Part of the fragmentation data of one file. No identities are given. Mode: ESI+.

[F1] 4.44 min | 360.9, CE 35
317.9|100%
316.9|71%
214.9|37%
360.9|37%
289.8|36%
343.1|31%
304.9|29%
335.7|24%
334.8|22%
289.0|19%
303.9|19%
334.0|18%
332.8|17%
233.8|16%
351.8|15%
286.9|15%
350.9|14%
299.2|13%
315.9|13%
274.9|13%
318.9|11%
344.1|10%
305.8|10%
251.8|9%
342.1|9%
287.9|9%
319.8|8%
292.0|8%

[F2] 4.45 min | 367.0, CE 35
240.9|100%
367.3|27%
302.8|24%
239.9|19%
258.8|18%
323.8|18%
357.9|15%
258.0|14%
349.1|14%
322.9|13%
307.1|11%
356.7|10%
328.9|9%
338.8|9%
309.4|9%
321.8|9%
365.2|9%
310.9|8%
296.8|8%
340.9|7%
277.0|6%
292.5|6%
311.8|5%
256.9|5%
279.6|5%
284.6|5%
313.1|5%
343.5|5%

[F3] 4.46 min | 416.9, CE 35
175.2|100%
398.9|93%
416.5|70%
373.0|34%
289.9|28%
341.8|25%
371.7|24%
388.9|23%
353.9|21%
343.0|19%
407.9|19%
307.8|18%
231.0|17%
360.9|17%
254.2|17%
398.0|16%
359.9|16%
390.9|15%
343.9|14%
400.2|14%
390.0|13%
249.6|13%
358.1|13%
232.0|13%
348.9|12%
356.2|12%
359.1|12%
289.2|12%

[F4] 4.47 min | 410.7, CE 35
295.2|100%
366.9|62%
393.1|46%
391.9|35%
319.8|32%
294.2|30%
367.8|22%
401.5|22%
410.9|22%
366.0|20%
320.8|17%
383.9|17%
382.4|16%
283.1|15%
224.8|12%
355.0|12%
398.4|11%
338.8|10%
368.9|10%
337.9|10%
352.9|10%
384.7|10%
385.7|10%
317.6|10%
408.8|9%
354.1|9%
351.8|9%
402.2|9%

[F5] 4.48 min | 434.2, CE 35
390.0|100%
307.1|88%
344.7|72%
389.0|62%
390.9|60%
392.6|56%
415.9|55%
407.2|53%
433.9|49%
361.9|46%
324.5|43%
416.9|43%
424.9|41%
405.8|38%
360.8|35%
378.0|33%
408.8|29%
343.9|28%
308.0|28%
360.0|24%
366.6|23%
379.0|21%
362.6|21%
415.3|20%
318.9|17%
426.6|17%
407.9|16%
322.8|16%

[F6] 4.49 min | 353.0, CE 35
352.9|100%
296.8|66%
308.8|61%
282.0|56%
289.1|51%
224.8|44%
225.9|41%
310.0|37%
334.7|31%
342.7|28%
314.8|24%
262.9|24%
341.3|24%
226.9|24%
280.8|22%
324.6|22%
244.8|22%
307.8|22%
295.6|22%
311.2|22%
243.8|21%
294.4|19%
218.8|18%
328.9|18%
329.9|17%
312.0|16%
350.8|15%
202.0|15%

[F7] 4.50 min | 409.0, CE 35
319.0|100%
294.3|48%
351.7|36%
391.1|28%
336.6|23%
364.9|20%
409.0|15%
400.0|15%
367.3|11%
365.9|11%
392.0|10%
390.2|10%
382.8|9%
367.9|8%
353.9|7%
363.7|7%
323.8|6%
299.7|6%
335.0|6%
383.8|6%
352.8|6%
397.9|5%
337.7|5%
348.5|5%
316.9|5%
398.7|5%
322.8|5%
382.0|5%

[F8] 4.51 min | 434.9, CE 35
307.0|100%
434.9|23%
416.9|22%
390.9|19%
344.9|17%
347.8|15%
379.0|14%
425.2|14%
307.9|13%
362.9|10%
391.9|10%
407.8|10%
409.7|9%
365.5|9%
364.0|9%
406.8|9%
361.1|9%
371.1|8%
408.7|7%
375.0|6%
415.1|6%
426.6|6%
322.9|6%
432.4|5%
425.9|5%
372.6|5%
329.3|5%
390.1|5%

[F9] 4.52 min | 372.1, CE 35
371.8|100%
327.8|83%
363.0|69%
328.9|69%
345.0|68%
354.1|67%
330.8|58%
244.8|56%
242.9|55%
301.0|49%
316.9|47%
262.9|45%
333.1|44%
345.8|41%
327.1|40%
297.4|39%
311.7|36%
346.8|33%
260.7|33%
244.2|33%
301.8|31%
307.9|29%
353.1|29%
361.6|28%
325.9|28%
313.8|28%
314.9|26%
308.8|25%

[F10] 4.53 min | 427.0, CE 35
300.0|100%
426.8|91%
408.9|85%
298.8|62%
382.9|56%
417.5|50%
408.2|47%
353.0|46%
345.0|44%
359.1|44%
406.9|38%
371.0|34%
214.9|29%
400.8|28%
383.8|27%
367.1|27%
242.0|27%
409.8|24%
382.1|24%
418.3|24%
309.0|23%
399.0|23%
337.0|21%
401.7|21%
316.7|21%
388.9|21%
297.0|20%
368.0|20%

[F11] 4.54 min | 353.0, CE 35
352.7|100%
282.1|89%
308.9|84%
225.9|79%
296.9|67%
334.7|42%
337.8|39%
343.8|36%
333.9|36%
307.8|36%
324.8|30%
310.0|29%
326.7|28%
224.8|26%
227.0|26%
296.2|26%
336.0|25%
329.8|24%
201.9|23%
244.8|23%
314.9|21%
289.1|21%
342.7|20%
327.8|17%
263.0|17%
328.8|15%
294.9|15%
312.8|14%

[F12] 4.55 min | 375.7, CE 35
331.9|100%
306.9|79%
311.0|77%
346.8|60%
330.9|51%
375.8|44%
320.0|33%
300.9|31%
349.8|31%
316.0|29%
249.0|29%
358.0|28%
246.8|28%
303.9|27%
366.0|25%
318.0|24%
228.9|24%
223.9|23%
330.2|19%
366.7|18%
348.9|18%
356.9|17%
284.9|17%
173.8|16%
302.0|16%
332.9|15%
264.7|14%
328.0|14%

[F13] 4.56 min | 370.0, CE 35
369.7|100%
351.9|65%
243.0|61%
295.5|59%
312.9|58%
325.6|53%
327.0|52%
261.0|46%
363.7|43%
307.1|35%
312.0|30%
351.3|27%
329.0|25%
343.9|21%
313.9|21%
331.2|20%
201.1|17%
344.9|17%
281.3|17%
327.9|16%
355.7|15%
202.9|15%
311.3|15%
360.5|14%
298.8|13%
367.0|13%
343.1|12%
304.9|11%

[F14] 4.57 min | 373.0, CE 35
243.0|100%
372.8|92%
299.0|59%
328.8|50%
246.0|45%
344.8|45%
363.7|40%
312.6|36%
355.5|36%
316.9|35%
329.9|33%
345.9|29%
244.9|28%
354.6|27%
364.5|25%
362.7|24%
347.8|24%
346.7|23%
330.9|21%
315.9|21%
309.1|21%
301.1|20%
314.9|20%
286.0|20%
311.1|20%
300.0|20%
263.8|19%
229.0|18%

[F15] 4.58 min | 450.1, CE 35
323.0|100%
421.8|78%
431.8|48%
359.7|43%
423.8|42%
440.9|38%
406.9|36%
405.9|36%
377.9|31%
376.8|27%
380.9|26%
394.9|21%
315.9|19%
321.9|18%
405.0|18%
393.9|17%
265.1|16%
335.8|16%
375.7|16%
432.7|15%
362.8|15%
382.3|14%
422.9|13%
407.7|13%
379.7|13%
390.3|12%
378.9|12%
357.4|12%

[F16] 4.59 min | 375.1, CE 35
310.9|100%
306.9|97%
330.9|71%
374.9|70%
331.9|43%
356.8|42%
366.0|35%
346.7|34%
319.0|33%
317.8|28%
300.8|28%
347.7|27%
223.9|26%
228.8|25%
349.8|24%
302.8|24%
363.6|24%
348.9|23%
364.6|22%
329.9|22%
329.0|22%
247.9|20%
357.7|17%
333.0|17%
257.1|17%
246.9|17%
264.7|16%
249.0|16%

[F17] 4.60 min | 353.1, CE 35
282.0|100%
296.9|61%
343.9|54%
353.1|50%
289.0|48%
335.0|47%
309.9|46%
226.1|30%
342.9|27%
329.9|27%
309.0|25%
224.9|25%
307.8|25%
334.0|24%
299.0|23%
329.1|23%
226.9|23%
314.7|22%
244.5|21%
327.8|21%
325.9|21%
311.2|20%
337.9|18%
312.0|18%
325.2|15%
335.9|15%
295.2|15%
280.8|15%

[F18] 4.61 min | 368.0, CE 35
240.9|100%
367.8|49%
350.0|26%
323.9|25%
340.7|20%
358.6|18%
258.9|18%
297.4|15%
285.9|14%
201.0|13%
325.7|12%
182.8|11%
296.0|10%
310.9|10%
323.0|9%
280.0|9%
341.8|9%
241.8|9%
332.0|9%
326.8|8%
310.1|8%
347.8|8%
303.8|8%
305.9|8%
308.2|7%
325.0|7%
346.1|7%
328.8|7%

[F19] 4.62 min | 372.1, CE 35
371.8|100%
354.1|65%
245.0|51%
262.9|40%
362.9|37%
362.1|36%
329.0|31%
316.0|31%
356.9|30%
327.9|29%
343.8|27%
353.2|26%
327.1|26%
344.9|26%
259.2|25%
301.8|22%
332.8|22%
346.2|22%
316.9|20%
313.9|20%
333.8|20%
312.1|19%
307.8|19%
348.8|19%
241.9|18%
299.1|18%
315.1|17%
297.8|17%

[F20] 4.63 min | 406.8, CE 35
316.7|100%
334.6|41%
302.7|22%
362.8|18%
361.7|17%
333.9|13%
406.9|10%
388.0|10%
405.3|10%
331.8|10%
388.9|10%
380.9|7%
320.4|6%
332.8|6%
397.8|6%
363.9|5%
348.0|5%
359.8|5%
379.0|5%
377.8|5%
345.1|4%
303.8|4%
380.0|4%
364.8|4%

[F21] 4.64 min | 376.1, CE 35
369.5|100%
363.3|48%
331.8|45%
376.0|33%
357.9|23%
302.7|18%
349.6|17%
303.9|17%
330.8|16%
300.0|15%
319.8|15%
289.0|12%
266.9|12%
347.8|11%
366.9|11%
365.8|10%
333.1|10%
315.9|10%
348.7|10%
301.2|10%
308.1|9%
312.0|8%
304.8|8%
318.9|8%
368.7|8%
352.2|7%
321.9|6%
364.1|6%

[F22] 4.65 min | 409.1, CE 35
294.2|100%
318.8|80%
391.1|17%
392.2|16%
336.5|15%
351.7|15%
367.9|12%
408.9|11%
146.9|10%
364.9|10%
276.1|9%
380.9|7%
365.8|6%
390.2|6%
337.5|5%
354.0|4%

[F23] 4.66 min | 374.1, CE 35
373.8|100%
329.9|73%
246.9|44%
330.9|37%
188.9|31%
355.9|30%
331.9|30%
299.4|28%
346.9|27%
302.1|25%
302.9|24%
364.7|24%
365.7|22%
300.2|22%
318.0|22%
348.0|22%
317.0|22%
367.7|20%
348.7|18%
301.0|17%
313.0|15%
244.0|15%
281.8|15%
354.1|14%
306.9|13%
318.8|13%
346.1|13%
355.1|13%

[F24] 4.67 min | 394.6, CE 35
350.8|100%
394.8|83%
376.1|78%
304.0|71%
376.8|67%
321.9|57%
349.9|53%
368.8|36%
388.6|36%
229.0|34%
385.1|32%
304.8|31%
380.5|26%
302.9|25%
338.9|25%
321.0|24%
306.0|24%
351.8|23%
334.0|23%
337.9|23%
386.1|22%
334.8|20%
389.4|20%
366.7|20%
330.9|19%
322.8|17%
320.1|17%
379.2|17%

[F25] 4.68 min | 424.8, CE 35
307.1|100%
424.8|98%
407.0|92%
380.8|81%
364.0|52%
379.8|37%
415.5|34%
351.0|33%
381.8|31%
406.0|30%
365.1|27%
367.9|26%
396.9|26%
334.8|23%
369.0|20%
361.0|20%
347.1|19%
333.0|18%
383.9|18%
309.3|18%
362.2|18%
298.0|17%
350.1|17%
354.3|16%
398.0|16%
340.3|16%
310.2|15%
414.8|15%

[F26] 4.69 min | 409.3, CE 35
294.2|100%
318.9|47%
367.7|12%
392.2|10%
391.5|9%
336.8|9%
351.9|8%
147.0|8%
390.7|8%
364.9|6%
276.3|6%
319.8|4%
408.9|4%

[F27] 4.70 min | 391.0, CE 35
300.9|100%
390.8|76%
381.7|75%
318.9|64%
373.2|61%
347.8|49%
317.0|39%
372.2|38%
347.0|35%
327.1|32%
332.9|30%
384.3|30%
264.0|29%
362.8|27%
318.1|26%
380.6|24%
298.9|23%
349.0|22%
367.8|22%
334.9|20%
366.7|18%
319.8|17%
331.3|16%
335.9|16%
364.8|16%
382.5|15%
272.8|15%
346.0|15%

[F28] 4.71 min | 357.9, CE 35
287.0|100%
357.9|93%
313.9|63%
340.0|55%
230.9|44%
313.1|42%
331.9|41%
329.8|40%
314.9|39%
339.1|37%
301.1|36%
299.7|35%
269.1|34%
285.9|34%
332.9|32%
315.8|31%
334.0|30%
349.7|28%
348.2|28%
285.0|27%
343.4|26%
287.9|26%
330.9|26%
267.1|25%
349.0|23%
311.9|23%
296.9|23%
249.0|23%

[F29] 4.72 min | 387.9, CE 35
387.9|100%
369.2|92%
370.0|74%
344.9|50%
343.8|47%
361.8|44%
261.0|43%
343.0|39%
378.1|37%
346.2|35%
329.9|34%
313.0|29%
314.7|28%
316.9|27%
294.9|26%
331.9|25%
327.0|23%
278.8|23%
359.7|22%
301.0|21%
333.1|19%
324.4|19%
203.0|19%
313.9|19%
259.9|18%
378.7|18%
341.5|18%
319.9|17%

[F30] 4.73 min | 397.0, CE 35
352.8|100%
390.3|71%
378.8|59%
396.9|50%
307.0|31%
387.4|31%
354.0|29%
370.5|20%
340.1|19%
329.3|17%
332.8|16%
394.8|15%
278.1|15%
317.0|15%
322.7|14%
324.9|13%
351.9|12%
379.8|12%
228.5|11%
385.9|11%
268.5|10%
356.9|10%
334.9|9%
388.3|9%
354.9|9%
384.5|8%
391.0|8%
321.7|8%

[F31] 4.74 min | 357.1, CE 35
356.8|100%
296.8|84%
347.2|56%
287.0|55%
338.6|49%
284.8|44%
313.9|36%
313.0|34%
328.8|33%
314.8|31%
330.5|30%
286.0|30%
339.9|30%
230.0|26%
268.9|26%
268.1|26%
348.0|25%
300.9|22%
282.7|22%
298.1|21%
312.1|20%
302.0|19%
281.4|19%
246.6|19%
331.7|18%
283.9|18%
292.8|17%
247.7|17%

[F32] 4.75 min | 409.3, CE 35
294.1|100%
318.7|26%
392.3|15%
391.0|13%
367.9|11%
351.8|9%
147.0|7%
276.2|6%
400.2|6%
365.9|5%
364.9|5%

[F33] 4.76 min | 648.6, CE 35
630.6|100%
636.5|34%
567.8|29%
411.2|9%
584.0|9%
555.8|8%
324.0|6%
480.2|5%
631.7|5%
639.0|4%
628.0|4%

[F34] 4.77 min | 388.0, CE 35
387.7|100%
369.9|90%
378.5|67%
344.0|56%
345.0|47%
379.3|45%
261.0|34%
374.0|34%
376.6|31%
377.5|30%
331.7|28%
381.4|27%
332.8|26%
313.0|26%
278.4|25%
362.0|25%
362.8|24%
202.8|24%
372.9|24%
260.3|23%
330.9|22%
343.2|20%
348.0|20%
346.8|20%
328.1|20%
345.8|19%
320.2|18%
242.2|18%

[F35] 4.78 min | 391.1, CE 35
390.8|100%
300.9|96%
373.0|74%
381.8|67%
318.9|52%
346.8|45%
317.1|43%
347.8|33%
318.2|32%
299.0|31%
263.9|29%
323.2|27%
365.0|27%
345.8|25%
384.8|25%
380.7|23%
331.0|22%
377.6|22%
331.9|21%
272.9|20%
348.9|20%
363.9|20%
327.0|19%
255.9|18%
365.8|18%
383.0|17%
363.1|17%
328.7|17%

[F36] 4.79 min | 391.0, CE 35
300.7|100%
381.5|89%
390.7|78%
372.9|63%
346.9|50%
372.2|42%
319.0|39%
382.1|32%
346.1|30%
347.9|28%
316.4|28%
318.3|27%
362.9|26%
263.9|20%
334.0|20%
315.0|19%
317.2|18%
332.0|18%
334.9|18%
330.8|17%
327.1|16%
375.8|16%
329.5|15%
322.8|15%
328.7|14%
364.7|13%
332.7|12%
382.8|12%

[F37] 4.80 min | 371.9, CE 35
355.1|100%
362.9|91%
371.8|80%
331.1|49%
328.9|49%
354.3|44%
353.3|43%
244.9|38%
327.9|33%
312.8|29%
299.5|27%
315.0|24%
259.1|24%
311.2|23%
365.5|23%
307.9|23%
297.7|19%
327.2|18%
343.8|17%
244.1|16%
313.8|15%
283.2|15%
332.9|15%
309.0|14%
262.8|13%
357.6|13%
214.3|13%
284.0|13%

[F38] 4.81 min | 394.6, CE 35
394.7|100%
375.8|89%
376.8|71%
350.9|68%
349.8|63%
384.5|59%
303.9|52%
337.5|49%
321.8|44%
305.9|43%
385.3|33%
321.1|32%
369.7|32%
319.9|31%
322.9|31%
304.9|30%
303.0|27%
333.2|26%
365.7|25%
368.6|25%
339.0|24%
377.6|23%
226.5|23%
388.7|22%
351.8|21%
334.0|21%
209.0|21%
353.0|20%

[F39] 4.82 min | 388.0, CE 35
387.8|100%
370.1|99%
376.1|87%
378.3|84%
369.3|83%
260.9|62%
344.0|59%
345.0|57%
360.1|44%
314.0|39%
346.0|38%
342.9|36%
315.1|36%
330.2|36%
277.9|36%
328.0|35%
381.3|31%
362.7|30%
324.8|30%
361.8|27%
278.7|27%
327.2|25%
372.4|24%
316.0|24%
325.8|24%
329.2|23%
333.1|23%
374.0|22%

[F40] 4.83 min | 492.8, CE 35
474.2|100%
475.0|72%
472.6|68%
483.6|55%
448.3|48%
365.9|44%
492.7|42%
480.6|33%
450.0|32%
428.9|32%
420.1|30%
432.1|30%
419.1|29%
403.0|29%
431.3|29%
307.1|25%
420.9|25%
407.1|24%
377.9|24%
403.8|23%
412.0|23%
418.0|22%
487.0|20%
449.1|20%
308.1|19%
405.9|19%
430.2|18%
469.9|18%

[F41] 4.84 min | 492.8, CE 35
472.6|100%
474.4|95%
420.2|77%
364.1|58%
492.7|56%
475.3|54%
484.4|48%
306.9|46%
449.0|45%
483.1|42%
366.0|42%
428.0|40%
448.2|40%
431.0|37%
432.1|36%
481.2|34%
418.0|31%
449.9|30%
469.6|28%
400.0|28%
434.3|28%
421.1|28%
308.0|27%
477.1|27%
402.0|26%
450.9|25%
435.0|24%
384.0|24%

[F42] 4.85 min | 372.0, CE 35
371.7|100%
355.2|75%
362.7|56%
327.8|50%
353.9|49%
328.9|43%
245.0|35%
312.8|34%
331.1|33%
356.3|31%
259.0|29%
353.3|28%
262.5|24%
300.9|24%
327.0|23%
369.8|21%
297.0|20%
314.9|19%
312.1|19%
321.5|19%
306.4|19%
146.8|17%
326.0|17%
307.6|17%
315.7|17%
317.0|17%
300.2|16%
186.8|15%

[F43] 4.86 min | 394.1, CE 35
375.9|100%
349.9|95%
304.0|92%
350.9|89%
384.5|79%
381.5|77%
321.0|75%
387.4|73%
373.8|68%
375.2|58%
367.4|52%
321.9|49%
319.8|46%
337.9|45%
377.1|42%
349.0|41%
333.8|40%
368.8|39%
303.4|39%
332.9|35%
304.9|34%
331.9|32%
227.0|32%
334.6|30%
288.3|28%
366.0|27%
268.0|26%
314.0|26%

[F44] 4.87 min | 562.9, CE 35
553.8|100%
554.6|19%
544.7|14%
545.5|5%
490.0|4%

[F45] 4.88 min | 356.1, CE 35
285.9|100%
285.0|53%
338.0|40%
268.0|34%
346.5|29%
312.0|29%
341.2|28%
228.9|26%
313.0|24%
228.0|24%
296.8|22%
332.5|21%
311.3|21%
316.6|20%
315.8|19%
291.6|19%
242.0|18%
297.9|17%
298.9|17%
328.8|17%
230.0|15%
299.8|15%
246.0|14%
347.1|14%
300.9|12%
347.7|12%
170.9|12%
330.1|12%

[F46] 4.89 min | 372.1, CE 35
362.7|100%
371.7|89%
354.2|67%
303.9|48%
328.1|38%
259.1|36%
313.2|36%
327.3|35%
244.9|35%
328.9|34%
307.3|32%
244.1|31%
346.8|30%
363.6|29%
330.8|28%
295.5|27%
262.9|25%
355.0|24%
315.1|23%
353.4|23%
289.0|22%
348.0|22%
317.0|22%
186.9|21%
345.8|21%
309.0|21%
315.9|21%
128.8|21%

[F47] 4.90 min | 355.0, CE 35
284.9|100%
168.0|66%
267.2|27%
227.0|26%
354.6|24%
345.9|19%
185.8|13%
337.2|13%
310.9|12%
345.0|11%
266.6|11%
328.6|11%
336.3|10%
269.0|8%
228.0|8%
346.8|7%
311.8|7%
309.9|7%
245.9|7%
297.1|6%
314.8|5%
281.0|5%
313.7|5%
283.0|5%
298.0|5%
282.0|4%
244.9|4%
286.8|4%

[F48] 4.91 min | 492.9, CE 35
448.9|100%
492.8|84%
474.4|78%
483.6|46%
307.1|41%
433.5|37%
421.1|36%
404.1|34%
418.6|31%
437.0|31%
475.4|31%
449.9|30%
366.0|28%
402.8|23%
419.8|22%
399.0|22%
365.0|22%
363.9|22%
382.4|21%
432.8|20%
473.0|20%
479.4|19%
431.6|19%
425.4|17%
413.1|17%
308.0|17%
383.7|17%
408.0|15%

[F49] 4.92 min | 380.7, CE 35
380.9|100%
336.8|77%
362.0|63%
363.0|54%
335.9|50%
307.0|40%
321.9|30%
320.9|28%
320.0|26%
324.1|23%
317.0|23%
371.9|23%
371.0|22%
323.0|22%
338.0|22%
305.3|21%
253.0|21%
352.9|20%
354.8|18%
334.8|18%
308.8|16%
316.3|15%
212.8|15%
378.6|15%
307.9|14%
340.1|14%
214.8|14%
372.6|14%

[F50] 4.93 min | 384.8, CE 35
367.0|100%
258.0|75%
375.8|75%
384.7|70%
327.0|61%
309.1|58%
257.2|53%
358.8|52%
339.9|51%
374.9|51%
312.8|47%
344.6|46%
341.9|44%
366.1|42%
310.0|40%
341.0|36%
356.9|36%
328.9|34%
325.7|33%
321.0|25%
330.0|25%
302.9|25%
296.2|24%
311.0|23%
322.3|23%
368.1|23%
350.2|23%
360.9|22%

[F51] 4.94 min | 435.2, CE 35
307.0|100%
416.9|9%
308.2|7%
434.9|7%
362.9|5%
360.9|5%
375.0|5%
426.2|5%
